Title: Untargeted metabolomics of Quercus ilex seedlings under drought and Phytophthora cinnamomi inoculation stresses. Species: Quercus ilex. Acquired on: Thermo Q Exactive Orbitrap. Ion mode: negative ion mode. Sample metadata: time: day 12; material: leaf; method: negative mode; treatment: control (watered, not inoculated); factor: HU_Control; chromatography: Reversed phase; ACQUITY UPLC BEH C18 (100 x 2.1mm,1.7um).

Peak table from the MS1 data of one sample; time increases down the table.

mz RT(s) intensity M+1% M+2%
176.8260 796 2.5e6 - -
231.8844 796 2.3e6 - -
178.9629 796 1.5e6 - -
137.8916 796 1.4e6 - -
232.9145 796 1.0e6 - -
232.8332 796 9.5e5 - -
104.9538 796 9.4e5 - -
194.8594 796 9.2e5 - -
233.8817 796 9.1e5 - -
230.9046 796 8.8e5 - -
257.8190 796 8.6e5 - -
260.7716 796 8.6e5 - -
155.8654 796 6.2e6 - -
113.5546 796 2.2e6 - -
112.4207 796 2.0e6 - -
262.7686 796 1.3e6 - -
157.8625 796 1.2e6 - -
112.4042 796 1.1e6 - -
292.9051 796 1.0e6 - -
255.8221 796 9.2e5 - -
274.8868 796 8.5e5 - -
154.9281 797 6.9e6 - -
244.9402 797 2.7e6 - -
102.9566 797 2.1e6 - -
111.9750 797 1.9e6 - -
207.8365 797 1.6e6 - -
205.8393 797 1.3e6 - -
154.8984 797 1.2e6 - -
350.8928 797 1.1e6 - -
169.8339 797 1.0e6 - -
119.9465 797 1.0e6 - -
154.8686 797 8.9e5 - -
222.8295 797 8.9e5 - -
293.7826 797 8.1e5 - -
230.8359 797 7.9e5 - -
273.8269 797 9.0e6 - -
275.8237 797 8.9e6 - -
201.8018 797 7.9e6 - -
125.0006 797 6.4e6 - -
230.9343 797 5.7e6 - -
193.8153 797 3.6e6 - -
246.9502 797 3.0e6 - -
112.4168 797 2.9e6 - -
132.9462 797 2.7e6 - -
277.8209 797 2.7e6 - -
181.9470 797 2.7e6 - -
162.8388 797 2.5e6 - -
156.9250 797 2.5e6 - -
160.8416 797 2.3e6 - -
208.9524 797 2.0e6 - -
79.9571 797 1.5e6 - -
126.9528 797 1.3e6 - -
175.9810 797 1.3e6 - -
224.8267 797 1.2e6 - -
113.5704 797 1.2e6 - -
328.9111 797 1.2e6 - -
92.9278 797 8.3e5 - -
94.9807 797 8.2e5 - -
257.8108 797 8.1e5 - -
113.5581 797 2.9e6 - -
132.9000 797 1.6e6 - -
351.8428 798 1.7e6 - -
112.4187 798 1.5e6 - -
305.0486 798 1.4e6 - -
353.8395 798 1.3e6 - -
330.9209 798 1.2e6 - -
123.0119 798 1.0e6 - -
112.4177 798 2.0e6 - -
293.0488 798 1.9e6 - -
249.9635 798 1.9e6 - -
287.0380 798 1.3e6 - -
289.9340 798 7.9e5 - -
384.9347 798 2.4e6 - -
382.9393 798 1.3e6 - -
425.9088 798 1.1e6 - -
113.5595 798 1.0e6 - -
248.9092 799 1.5e6 - -
184.9436 799 1.1e6 - -
91.0036 799 2.8e6 - -
330.8700 799 1.7e6 - -
178.9776 799 1.7e6 - -
204.8884 799 9.3e5 - -
278.8986 799 2.6e6 - -
284.9157 799 2.5e6 - -
212.9385 799 1.3e6 - -
336.8870 799 2.4e6 - -
434.8640 799 1.3e6 - -
412.8821 800 2.2e6 - -
250.9439 800 8.7e5 - -
314.9051 800 7.1e6 - -
117.9286 800 2.3e6 - -
232.9020 800 9.4e5 - -
196.8946 801 6.5e6 - -
198.9178 801 3.1e6 - -
98.9737 801 1.9e6 - -
109.0293 801 1.8e6 - -
277.0327 801 9.7e5 - -
110.9851 801 1.4e6 - -
132.8677 801 1.3e6 - -
221.9466 801 6.2e6 - -
161.0454 801 5.2e6 - -
125.0242 802 4.4e6 - -
173.0453 802 1.5e6 - -
270.8891 802 9.2e5 - -
184.9569 802 8.1e5 - -
101.0242 802 1.6e6 - -
227.9126 804 1.5e6 - -
367.8164 804 8.1e5 - -
125.0242 804 5.2e6 - -
89.0243 804 2.0e6 - -
101.0243 804 1.5e6 - -
294.8710 804 7.9e5 - -
100.9335 805 3.3e6 - -
96.9662 805 1.2e6 - -
113.9887 805 7.1e6 - -
247.8577 806 5.5e6 - -
315.8448 806 1.9e6 - -
112.9812 806 1.9e6 - -
345.8345 807 2.2e6 - -
443.8118 807 2.0e6 - -
465.7938 807 1.5e6 - -
292.9233 807 3.8e6 - -
293.8633 807 3.6e6 - -
113.9887 808 6.6e6 - -
204.9021 808 4.4e6 - -
391.8401 809 1.1e6 - -
123.0086 810 1.2e6 10 -
89.0243 810 1.8e6 - -
358.8194 810 9.3e5 - -
113.9887 811 6.2e6 - -
112.9822 811 2.0e6 - -
256.8736 812 7.9e5 - -
100.9335 813 2.0e6 - -
109.0293 814 1.5e6 - -
113.9887 815 7.0e6 - -
89.0243 815 1.9e6 - -
75.0087 815 8.1e5 - -
113.9887 817 6.5e6 - -
100.9335 817 2.1e6 - -
87.0087 818 7.8e5 - -
100.9335 819 2.1e6 - -
113.9887 820 6.6e6 - -
247.8485 820 8.5e5 - -
194.9370 822 2.3e6 - -
125.0242 822 4.9e6 8 -
314.8956 822 7.8e5 - -
147.0298 823 9.2e5 - -
113.9887 824 6.6e6 - -
98.9558 824 1.2e6 - -
89.0243 824 1.8e6 - -
109.0293 824 1.6e6 - -
113.0249 824 7.7e5 - -
113.9887 825 6.6e6 - -
125.0242 825 4.4e6 - -
137.0242 825 1.2e6 - -
101.0242 825 9.9e5 - -
100.9335 826 2.2e6 - -
241.8830 826 1.0e6 - -
96.9663 826 9.5e5 - -
125.0242 827 4.4e6 - -
125.0242 830 4.3e6 - -
98.9558 831 9.2e5 - -
161.0454 832 3.4e6 - -
100.9335 835 2.2e6 - -
109.0293 835 1.1e6 - -
100.9335 838 2.5e6 - -
125.0242 838 3.8e6 - -
137.0242 838 1.1e6 - -
75.0087 838 8.4e5 - -
113.9887 839 7.3e6 - -
100.9335 839 2.5e6 - -
109.0293 843 1.3e6 - -
113.9887 844 7.0e6 - -
75.0086 844 8.1e5 - -
113.9887 845 6.7e6 - -
100.9335 846 2.3e6 - -
112.9817 846 2.2e6 - -
89.0243 846 1.5e6 - -
101.0242 849 9.4e5 - -
100.9335 851 2.7e6 - -
161.0454 852 3.0e6 - -
113.9887 853 6.6e6 - -
75.0087 855 8.4e5 - -
112.9896 855 2.0e6 - -
89.0243 856 1.5e6 - -
109.0293 856 1.0e6 - -
100.9335 857 2.7e6 - -
78.9589 859 8.8e6 - -
100.9335 861 2.6e6 - -
75.0087 863 7.8e5 - -
100.9335 865 2.5e6 - -
100.9335 866 2.8e6 - -
109.0293 866 1.0e6 - -
98.9737 867 1.1e6 - -
75.0087 867 7.7e5 - -
113.9887 868 6.9e6 - -
100.9335 868 2.5e6 - -
78.9590 870 8.6e6 - -
98.9737 871 9.9e5 - -
112.9816 871 2.0e6 - -
